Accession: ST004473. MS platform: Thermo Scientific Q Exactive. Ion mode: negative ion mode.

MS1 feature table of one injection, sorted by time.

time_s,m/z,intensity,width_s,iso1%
436,286.912,5.7e4,22,-
436,213.052,5.1e4,26,-
437,389.291,2.6e5,111,22
437,235.954,1.2e5,66,-
437,82.030,8.6e4,104,-
437,234.981,6.6e4,121,-
437,95.010,5.9e4,38,-
437,250.835,5.3e4,17,-
437,248.838,4.1e4,17,-
437,121.072,3.5e4,103,-
437,228.026,3.4e4,33,-
438,265.075,1.5e5,113,-
438,232.925,5.7e4,32,-
438,151.063,4.5e4,35,-
438,107.050,4.2e4,77,-
438,104.035,3.7e4,70,-
438,190.879,3.5e4,20,-
440,246.056,3.7e5,44,-
440,119.947,3.6e5,60,-
440,235.072,1.6e5,9,-
440,86.000,1.5e5,120,-
440,158.127,6.5e4,124,-
440,245.053,3.4e4,44,-
441,279.039,3.6e5,9,-
441,243.062,2.2e5,7,-
441,281.036,1.0e5,9,-
441,306.058,8.8e4,7,-
441,94.951,6.0e4,22,-
441,172.088,3.6e4,42,-
441,132.921,3.6e4,31,-
443,96.977,1.4e5,76,-
443,256.851,5.7e4,23,-
443,321.103,3.5e4,7,-
444,142.051,2.0e5,16,11
444,98.061,8.3e4,15,-
444,156.999,8.1e4,123,-
444,151.061,6.9e4,64,-
444,196.073,4.6e4,97,-
444,418.326,4.2e4,110,-
444,157.077,4.0e4,18,-
446,240.882,5.0e4,48,-
446,81.046,3.8e4,70,-
447,176.984,1.4e5,20,-
447,140.963,1.1e5,17,-
447,258.848,5.6e4,22,-
447,326.111,5.0e4,12,-
449,156.005,5.3e4,121,-
450,115.071,2.8e5,367,-
450,96.985,3.4e4,84,-
452,198.892,1.1e5,39,-
453,134.036,1.1e5,55,-
453,238.885,6.4e4,41,-
453,94.951,5.7e4,29,-
453,128.045,5.4e4,132,-
454,176.984,1.6e5,39,-
454,156.965,7.5e4,60,-
454,200.889,6.7e4,42,-
454,165.050,4.0e4,63,-
456,304.857,4.3e4,41,-
457,176.002,8.5e4,13,-
459,232.979,4.5e4,113,-
459,220.179,3.8e4,71,-
459,220.919,3.7e4,68,-
460,140.964,1.2e5,20,-
460,80.917,3.8e4,148,-
462,141.071,1.1e5,17,-
462,107.036,4.9e4,15,-
462,262.929,4.9e4,67,-
462,132.057,4.1e4,35,-
463,114.031,4.0e4,7,-
463,97.004,3.7e4,7,-
465,255.089,1.6e5,7,-
465,435.152,8.2e4,7,-
465,375.131,6.7e4,9,-
466,134.973,4.9e4,83,-
466,185.043,4.7e4,12,-
466,114.936,3.9e4,25,-
468,103.073,6.3e4,12,-
469,180.926,1.4e5,57,-
469,95.010,5.2e4,41,-
471,222.937,7.7e4,73,-
471,313.098,4.9e4,10,-
471,100.986,4.7e4,70,-
472,359.152,8.9e4,13,-
472,91.030,3.5e4,35,-
475,205.098,1.4e5,9,-
475,307.113,3.5e4,12,-
476,281.108,6.7e4,16,-
476,182.923,5.4e4,51,-
478,235.073,4.4e4,13,-
479,163.082,6.0e4,25,-
479,173.957,4.3e4,55,-
481,286.891,6.9e4,51,-
481,210.041,3.9e4,15,-
482,118.952,3.7e4,67,-
485,141.070,1.3e5,28,-
485,182.989,4.0e4,103,-
487,123.989,7.4e4,77,-
488,140.964,1.3e5,10,-
490,228.932,1.7e5,57,-
490,141.071,1.6e5,10,-
490,246.898,1.0e5,74,-
491,176.984,1.2e5,32,-
491,259.113,8.3e4,14,-
491,144.975,3.9e4,42,-
492,218.006,8.8e4,31,-
492,101.981,6.3e4,65,-
497,194.046,1.0e5,13,-
497,183.005,8.7e4,123,-
498,171.114,2.1e5,9,-
498,141.070,1.5e5,22,-
498,318.029,6.7e4,9,-
498,219.002,3.5e4,7,-
500,88.040,4.0e5,13,-
500,322.077,3.1e5,9,-
500,240.086,2.5e5,10,10
500,303.081,2.3e5,9,-
500,322.089,2.0e5,11,12
500,276.062,1.8e5,11,-
500,219.101,1.4e5,10,-
500,244.100,1.0e5,10,-
500,364.125,8.1e4,9,-
500,298.044,8.1e4,10,-
500,459.196,8.0e4,9,-
500,382.110,7.8e4,10,-
500,278.059,6.8e4,10,-
500,346.050,6.4e4,11,-
500,445.201,6.0e4,6,-
500,320.026,5.8e4,10,-
500,321.081,5.6e4,10,-
500,262.067,5.6e4,9,-
500,302.060,5.6e4,9,-
500,99.045,4.8e4,111,-
500,344.071,4.6e4,12,-
500,132.046,4.0e4,19,-
501,127.001,2.0e5,104,-
501,368.032,4.5e4,12,-
504,181.073,1.5e5,10,-
504,336.136,7.4e4,15,-
504,256.996,5.0e4,32,-
505,236.992,4.1e4,39,-
508,334.897,4.7e4,52,-
508,268.925,4.0e4,54,-
508,207.945,3.6e4,57,-
511,162.960,2.3e5,63,-
511,246.981,1.4e5,45,-
511,143.991,1.3e5,42,-
511,294.904,7.0e4,19,-
511,310.935,4.7e4,58,-
511,244.906,3.8e4,55,-
511,328.985,3.5e4,49,-
513,204.971,2.3e5,54,-
513,171.114,1.3e5,10,-
513,270.943,1.2e5,55,-
513,188.939,1.1e5,60,-
513,90.971,6.8e4,46,-
513,286.974,6.5e4,20,-
513,145.971,4.2e4,64,-
513,206.950,4.2e4,54,-
513,352.946,3.9e4,47,-
513,159.015,3.6e4,54,-
513,240.964,3.4e4,32,-
513,322.968,3.4e4,17,-
514,152.996,1.0e5,11,-
514,139.015,4.9e4,17,-
514,204.913,4.6e4,57,-
514,283.029,3.6e4,27,-
516,225.064,1.3e5,6,-
516,141.071,1.3e5,7,-
516,149.047,3.5e4,60,-
517,140.964,1.5e5,6,-
517,203.176,6.9e4,21,-
517,107.036,3.6e4,14,-
518,126.905,4.0e5,73,-
518,307.068,1.3e5,17,-
518,94.005,9.2e4,123,-
518,160.062,6.7e4,13,-
518,72.009,6.7e4,6,-
518,331.029,5.3e4,8,-
518,197.020,5.3e4,123,-
518,367.089,4.2e4,10,-
518,236.953,3.8e4,107,-
518,186.056,3.7e4,8,-
520,285.086,3.9e5,15,-
520,225.065,3.2e5,11,14
520,140.963,1.6e5,23,-
520,204.080,1.0e5,14,-
520,288.060,8.6e4,14,-
520,263.038,5.5e4,13,-
520,283.023,5.2e4,10,-
520,159.093,5.2e4,14,-
520,200.174,5.0e4,128,-
520,299.071,4.9e4,14,-
520,219.007,3.4e4,27,-
521,142.066,2.3e5,13,-
521,261.041,1.5e5,14,-
521,224.027,1.1e5,14,-
521,218.094,9.8e4,74,-
521,232.069,9.4e4,23,-
521,412.126,8.8e4,14,-
